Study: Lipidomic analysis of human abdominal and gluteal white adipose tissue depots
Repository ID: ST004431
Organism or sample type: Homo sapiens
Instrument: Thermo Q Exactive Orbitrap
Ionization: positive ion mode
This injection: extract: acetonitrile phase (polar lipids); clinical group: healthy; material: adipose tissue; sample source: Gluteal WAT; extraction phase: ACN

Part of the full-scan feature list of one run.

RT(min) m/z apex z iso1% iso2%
24.55 478.9284 5.5e4 - - -
24.55 267.2324 4.1e4 - - -
24.63 879.7485 4.0e4 - - -
24.68 476.3309 6.1e4 - - -
24.68 548.3473 5.2e4 - - -
24.68 654.5686 5.1e4 - - -
24.68 582.8638 5.0e4 - - -
24.68 298.2462 4.6e4 - - -
24.68 810.7201 4.5e4 - - -
24.68 347.3161 4.4e4 - - -
24.72 406.9537 6.6e4 - - -
24.77 626.5373 5.5e4 - - -
24.77 879.8214 3.9e4 - - -
24.81 286.9077 4.8e4 - - -
24.81 853.7315 4.0e4 - - -
24.81 353.9016 3.8e4 - - -
24.85 838.8397 1.7e5 - - -
24.85 699.5977 4.9e4 - - -
24.85 255.9786 4.7e4 - - -
24.85 453.1669 4.7e4 - - -
24.85 913.7859 4.0e4 - - -
24.90 849.7746 6.4e4 - - -
24.90 625.8509 4.9e4 - - -
24.90 837.7369 4.7e4 - - -
24.90 923.8146 4.4e4 - - -
24.90 502.4114 4.4e4 - - -
24.94 964.7857 8.1e4 - - -
24.94 797.7432 5.2e4 - - -
24.94 409.2726 5.2e4 - - -
24.94 341.2327 5.2e4 - - -
24.94 888.7667 5.0e4 - - -
24.94 267.1210 4.3e4 - - -
24.99 291.8720 5.9e4 - - -
24.99 528.9134 5.8e4 - - -
24.99 674.7759 4.7e4 - - -
24.99 476.9054 4.6e4 - - -
24.99 409.3730 4.0e4 - - -
25.03 432.9193 6.5e4 - - -
25.03 315.1788 4.9e4 - - -
25.03 629.5557 4.8e4 - - -
25.03 675.4161 4.6e4 - - -
25.03 305.1729 4.3e4 - - -
25.03 336.2388 4.2e4 - - -
25.08 896.7982 1.0e5 - - -
25.12 627.2376 4.7e4 - - -
25.21 625.8514 5.6e4 - - -
25.21 325.2376 4.2e4 - - -
25.25 557.8645 5.5e4 - - -
25.25 344.2993 4.9e4 - - -
25.25 372.1367 4.8e4 - - -
25.30 370.2957 5.6e4 - - -
25.30 436.8588 5.3e4 - - -
25.30 726.6251 4.7e4 - - -
25.30 548.3476 3.9e4 - - -
25.34 392.9375 5.2e4 - - -
25.39 415.2122 4.1e4 - - -
25.39 855.7428 4.1e4 - - -
25.39 596.9008 4.0e4 - - -
25.43 270.3161 5.5e4 - - -
25.43 672.7788 5.4e4 - - -
25.43 679.3676 4.8e4 - - -
25.43 553.1989 4.3e4 - - -
25.47 830.8086 5.9e4 - - -
25.47 402.3585 5.7e4 - - -
25.47 767.7853 5.2e4 - - -
25.47 624.9315 4.7e4 - - -
25.47 531.4094 4.6e4 - - -
25.47 325.2003 4.5e4 - - -
25.52 329.1598 4.5e4 - - -
25.56 703.8683 4.8e4 - - -
25.61 264.9289 5.4e4 - - -
25.61 326.3424 4.6e4 - - -
25.61 810.7194 4.6e4 - - -
25.65 687.4439 5.9e4 - - -
25.65 329.3613 5.1e4 - - -
25.65 269.1368 4.8e4 - - -
25.65 518.8848 4.5e4 - - -
25.65 454.8666 4.4e4 - - -
25.65 341.2328 4.4e4 - - -
25.70 974.8151 7.3e4 - - -
25.70 372.1668 5.2e4 - - -
25.70 478.9282 4.7e4 - - -
25.70 415.1066 4.7e4 - - -
25.78 369.4294 4.8e4 - - -
25.83 357.2043 5.1e4 - - -
25.83 711.8235 4.8e4 - - -
25.83 701.7951 4.6e4 - - -
25.83 954.7565 4.3e4 - - -
25.83 272.2226 4.2e4 - - -
25.83 891.7855 4.0e4 - - -
25.87 305.1730 4.4e4 - - -
25.96 263.1647 5.2e4 - - -
25.96 317.3056 5.0e4 - - -
25.96 453.1669 4.2e4 - - -
25.96 615.5805 4.2e4 - - -
26.01 347.3161 4.4e4 - - -
26.01 325.2377 4.1e4 - - -
26.05 450.3587 6.8e4 - - -
26.05 352.9846 6.2e4 - - -
26.05 531.4093 5.4e4 - - -
26.05 392.9374 4.5e4 - - -
26.05 353.2305 4.4e4 - - -
26.05 344.2995 4.0e4 - - -
26.05 325.2929 4.0e4 - - -
26.05 862.7505 3.9e4 - - -
26.09 460.2936 5.0e4 - - -
26.09 396.9077 4.4e4 - - -
26.14 325.2007 4.6e4 - - -
26.14 726.6248 3.9e4 - - -
26.23 436.8591 5.5e4 - - -
26.23 886.7683 5.3e4 - - -
26.23 582.8635 5.2e4 - - -
26.23 476.3308 5.0e4 - - -
26.23 341.2328 4.4e4 - - -
26.27 542.9290 5.9e4 - - -
26.27 473.3252 5.9e4 - - -
26.27 894.8111 5.1e4 - - -
26.27 888.7675 5.0e4 - - -
26.27 267.2324 4.4e4 - - -
26.41 794.7248 5.9e4 - - -
26.41 601.5244 5.1e4 - - -
26.41 810.7527 4.4e4 - - -
26.45 415.2123 4.3e4 - - -
26.50 891.7857 6.8e4 - - -
26.50 797.7432 6.1e4 - - -
26.50 528.9134 5.4e4 - - -
26.50 281.2118 4.9e4 - - -
26.50 862.7520 4.9e4 - - -
26.50 626.5374 4.6e4 - - -
26.50 703.8684 4.3e4 - - -
26.54 537.1676 8.5e4 - - -
26.54 263.1648 5.2e4 - - -
26.63 335.2565 6.0e4 - - -
26.63 584.5258 5.9e4 - - -
26.63 312.2532 4.4e4 - - -
26.63 344.2995 4.3e4 - - -
26.63 283.1528 4.1e4 - - -
26.68 660.2920 5.3e4 - - -
26.68 342.2643 3.9e4 - - -
26.72 879.7464 5.2e4 - - -
26.72 332.9999 4.9e4 - - -
26.72 338.3424 4.9e4 - - -
26.76 833.2428 5.6e4 - - -
26.76 726.6248 4.9e4 - - -
26.76 654.5684 4.8e4 - - -
26.76 416.3745 4.6e4 - - -
26.85 422.3272 1.5e5 - - -
26.85 450.3586 7.8e4 - - -
26.85 427.2462 6.4e4 - - -
26.85 317.3056 5.2e4 - - -
26.85 742.7627 5.1e4 - - -
26.90 774.2752 6.4e4 - - -
26.90 585.4777 5.6e4 - - -
26.90 810.7191 5.2e4 - - -
26.90 356.2892 4.0e4 - - -
26.94 255.1960 5.5e4 - - -
26.94 267.2323 4.9e4 - - -
26.98 265.1805 9.6e4 - - -
26.98 476.3305 6.1e4 - - -
26.98 687.4437 5.7e4 - - -
27.03 256.2640 1.6e5 - - -
27.03 687.2030 7.1e4 - - -
27.03 553.7938 6.6e4 - - -
27.03 266.1739 4.6e4 - - -
27.03 311.1047 4.0e4 - - -
27.03 430.2659 3.9e4 - - -
27.07 372.3200 2.2e5 - - -
27.07 404.3014 8.1e4 - - -
27.07 341.2328 5.7e4 - - -
27.07 855.7422 5.2e4 - - -
27.07 377.2699 4.2e4 - - -
27.12 566.5713 5.6e4 - - -
27.12 699.5971 5.6e4 - - -
27.12 853.7310 5.6e4 - - -
27.12 626.5370 5.1e4 - - -
27.12 601.5245 4.8e4 - - -
27.16 411.1729 1.4e5 - - -
27.16 419.8152 5.4e4 - - -
27.16 271.1158 5.3e4 - - -
27.16 283.8404 5.3e4 - - -
27.16 613.1842 4.7e4 - - -
27.16 460.7839 4.5e4 - - -
27.21 637.3064 1.8e5 - - -
27.21 274.8818 9.5e4 - - -
27.21 531.4093 5.9e4 - - -
27.21 894.8105 5.5e4 - - -
27.21 874.5172 5.1e4 - - -
27.21 390.7996 4.6e4 - - -
27.21 746.5645 4.2e4 - - -
27.25 409.3729 5.9e4 - - -
27.25 274.1889 4.9e4 - - -
27.30 275.2587 1.6e5 - - -
27.30 269.2481 1.1e5 - - -
27.30 325.2376 5.1e4 - - -
27.34 337.2165 8.7e4 - - -
27.34 291.8720 8.7e4 - - -
27.34 282.2797 7.9e4 - - -
27.34 341.0943 7.2e4 - - -
27.38 332.8404 7.4e4 - - -
27.38 276.8789 7.4e4 - - -
27.38 485.8063 5.4e4 - - -
27.38 332.0062 4.7e4 - - -
27.43 359.8594 9.6e4 - - -
27.43 475.4156 7.4e4 - - -
27.48 420.3197 1.6e5 - - -
27.48 267.1724 1.5e5 - - -
27.48 402.8252 1.4e5 - - -
27.48 285.2986 8.4e4 - - -
27.48 593.5993 6.7e4 - - -
27.48 480.3697 5.3e4 - - -
27.48 548.3472 5.0e4 - - -
27.48 298.2461 5.0e4 - - -
27.48 281.8432 4.9e4 - - -
27.48 357.2042 4.4e4 - - -
27.52 401.2183 1.2e5 - - -
27.52 376.2702 1.1e5 - - -
27.52 257.1000 8.9e4 - - -
27.52 429.8443 8.8e4 - - -
27.52 311.1273 6.7e4 - - -
27.52 419.8151 6.3e4 - - -
27.52 415.1066 5.5e4 - - -
27.52 392.7962 5.3e4 - - -
27.52 654.5683 5.2e4 - - -
27.52 389.2689 4.8e4 - - -
27.52 464.8951 4.7e4 - - -
27.56 252.9977 1.9e5 - - -
27.56 259.1910 1.4e5 - - -
27.56 820.7399 4.5e4 - - -
27.56 553.7941 4.4e4 - - -
27.61 263.0820 9.0e4 - - -
27.61 488.3593 7.0e4 - - -
27.61 334.8374 6.3e4 - - -
27.61 845.8000 4.9e4 - - -
27.61 874.5164 4.3e4 - - -
27.65 303.2899 6.6e4 - - -
27.65 550.5115 6.5e4 - - -
27.65 432.3327 6.3e4 - - -
27.65 325.2004 5.6e4 - - -
27.65 266.8501 5.4e4 - - -
27.65 810.7193 4.9e4 - - -
27.65 263.1647 4.9e4 - - -
27.65 436.8593 4.6e4 - - -
27.70 257.1905 1.2e5 - - -
27.70 363.1722 6.6e4 - - -
27.70 370.2955 5.3e4 - - -
27.70 313.1625 4.9e4 - - -
27.74 894.8100 4.9e4 - - -
27.74 298.2025 4.5e4 - - -
27.74 307.2258 4.2e4 - - -
27.78 280.1630 2.4e5 - - -
27.78 555.7909 5.2e4 - - -
27.78 456.3179 5.2e4 - - -
27.78 457.2756 4.7e4 - - -
27.78 408.9175 4.6e4 - - -
27.83 361.8565 5.9e4 - - -
27.83 351.2525 4.4e4 - - -
27.83 406.9534 4.4e4 - - -
27.87 402.3584 6.2e4 - - -
27.87 261.2430 5.0e4 - - -
27.87 613.1841 4.7e4 - - -
27.87 387.1364 4.6e4 - - -
27.92 468.8160 1.3e5 - - -
27.92 638.3101 7.2e4 - - -
27.92 585.4776 6.1e4 - - -
27.92 293.8691 5.4e4 - - -
27.92 629.5556 5.2e4 - - -
27.92 532.3856 4.9e4 - - -
27.92 697.3632 4.7e4 - - -
27.96 497.8319 8.1e4 - - -
27.96 659.5142 5.8e4 - - -
27.96 265.1423 4.2e4 - - -
28.01 388.3430 1.1e5 - - -
28.01 688.5222 7.1e4 - - -
28.01 504.3211 6.4e4 - - -
28.01 660.2917 5.4e4 - - -
28.01 283.1525 5.3e4 - - -
28.05 400.8283 1.5e5 - - -
28.05 528.7719 5.1e4 - - -
28.05 553.7936 5.0e4 - - -
28.05 626.5375 4.3e4 - - -
28.09 536.8036 1.4e5 - - -
28.09 410.9408 4.7e4 - - -
28.14 427.8474 1.4e5 - - -
28.14 270.3161 5.4e4 - - -
28.14 389.2690 5.3e4 - - -
28.14 347.3161 4.6e4 - - -
28.18 528.9129 5.5e4 - - -
28.18 794.7241 4.9e4 - - -
28.23 674.4123 1.5e5 - - -
28.23 433.3322 1.3e5 - - -
28.23 565.8197 7.6e4 - - -
28.23 391.3418 6.3e4 - - -
28.23 879.8214 5.2e4 - - -
28.23 670.5626 5.1e4 - - -
28.23 448.2809 4.7e4 - - -
28.27 342.8693 2.4e5 - - -
28.27 470.8128 1.2e5 - - -
28.27 448.3513 8.6e4 - - -
28.27 405.2644 5.6e4 - - -
28.27 399.3479 4.9e4 - - -
28.27 480.3697 4.8e4 - - -
28.31 283.2637 1.8e5 - - -
28.31 301.9008 9.3e4 - - -
28.31 627.2374 6.4e4 - - -
28.31 415.2120 4.6e4 - - -
28.31 507.1390 4.3e4 - - -
28.36 331.0027 3.9e5 - - -
28.36 263.1647 6.0e4 - - -
28.36 261.1491 5.9e4 - - -
28.36 264.8530 5.2e4 - - -
28.36 833.2425 4.9e4 - - -
28.40 252.0507 1.0e5 - - -
28.40 267.1209 5.3e4 - - -
28.40 325.2376 5.2e4 - - -
28.40 329.1597 5.0e4 - - -
28.45 330.2643 7.1e4 - - -
28.45 460.2935 5.7e4 - - -
28.45 879.7461 5.6e4 - - -
28.49 586.5420 1.3e5 - - -
28.49 351.2524 4.8e4 - - -
28.54 313.2742 3.2e5 - - -
28.54 614.9031 5.0e4 - - -
28.54 404.8223 4.8e4 - - -
28.54 408.9173 4.5e4 - - -
28.58 284.9618 2.9e5 - - -
28.58 265.2168 1.1e5 - - -
28.58 559.5181 4.9e4 - - -
28.58 265.1422 4.7e4 - - -
28.62 646.3811 3.1e5 - - -
28.62 464.8952 4.6e4 - - -
28.67 615.4873 9.1e4 - - -
28.67 371.8852 6.2e4 - - -
28.67 306.2432 5.5e4 - - -
28.67 331.2248 4.9e4 - - -
28.67 835.7722 4.5e4 - - -
28.71 353.2306 6.6e4 - - -
28.71 464.3745 6.0e4 - - -
28.71 304.2488 5.6e4 - - -
28.71 332.9996 5.5e4 - - -
28.71 269.1368 4.9e4 - - -
28.71 261.2429 4.4e4 - - -
28.76 305.1731 6.3e4 - - -
28.76 654.5684 5.9e4 - - -
28.80 363.2534 1.2e5 - - -
28.80 460.3644 9.4e4 - - -
28.80 353.2688 7.1e4 - - -
28.80 675.4156 7.0e4 - - -
28.85 336.2386 6.7e4 - - -
28.85 326.3424 6.4e4 - - -
28.85 367.2465 4.7e4 - - -
28.89 377.3270 1.2e5 - - -
28.93 314.1474 2.4e5 - - -
28.93 554.4634 8.0e4 - - -
28.93 430.2660 4.9e4 - - -
28.98 270.2148 6.2e4 - - -
28.98 325.2928 5.9e4 - - -
29.02 606.7881 1.1e5 - - -
29.02 328.2485 6.1e4 - - -
29.07 313.0977 1.2e5 - - -
29.07 270.3160 5.2e4 - - -
29.07 670.5636 5.2e4 - - -
29.11 475.3107 8.6e4 - - -
29.11 325.2000 6.3e4 - - -
29.11 409.3729 5.9e4 - - -
29.11 559.5182 5.8e4 - - -
29.11 891.7849 5.6e4 - - -
29.16 592.5424 1.0e5 - - -
29.16 371.1019 8.3e4 - - -
29.16 701.7949 5.4e4 - - -
29.16 298.2461 5.0e4 - - -
29.20 279.1806 9.7e4 - - -
29.20 291.1948 6.7e4 - - -
29.20 794.7246 4.8e4 - - -
29.24 864.7660 2.2e5 1 56 -
29.24 396.3678 2.1e5 - - -
29.24 255.2324 1.2e5 - - -
29.24 890.7824 9.2e4 - - -
29.24 893.8008 9.0e4 - - -
29.24 894.8107 8.4e4 - - -
29.24 849.7746 8.0e4 - - -
29.24 881.7618 7.0e4 - - -
29.24 853.7314 6.3e4 - - -
29.24 307.1903 6.1e4 - - -
29.24 726.6246 5.6e4 - - -
29.24 357.2042 5.3e4 - - -
29.29 419.2479 2.5e5 - - -
29.29 402.3583 6.3e4 - - -
29.29 313.1627 5.1e4 - - -
29.33 268.2124 1.1e5 - - -
29.33 317.3055 5.1e4 - - -
29.38 481.2849 6.1e4 - - -
29.38 311.2950 5.4e4 - - -
29.38 803.5440 4.9e4 - - -
29.38 415.2122 4.8e4 - - -
29.38 329.1596 4.6e4 - - -
29.42 447.2793 2.9e5 - - -
29.42 277.1288 1.6e5 - - -
29.42 331.2246 5.6e4 - - -
29.42 306.2432 5.3e4 - - -
29.42 267.2325 5.1e4 - - -
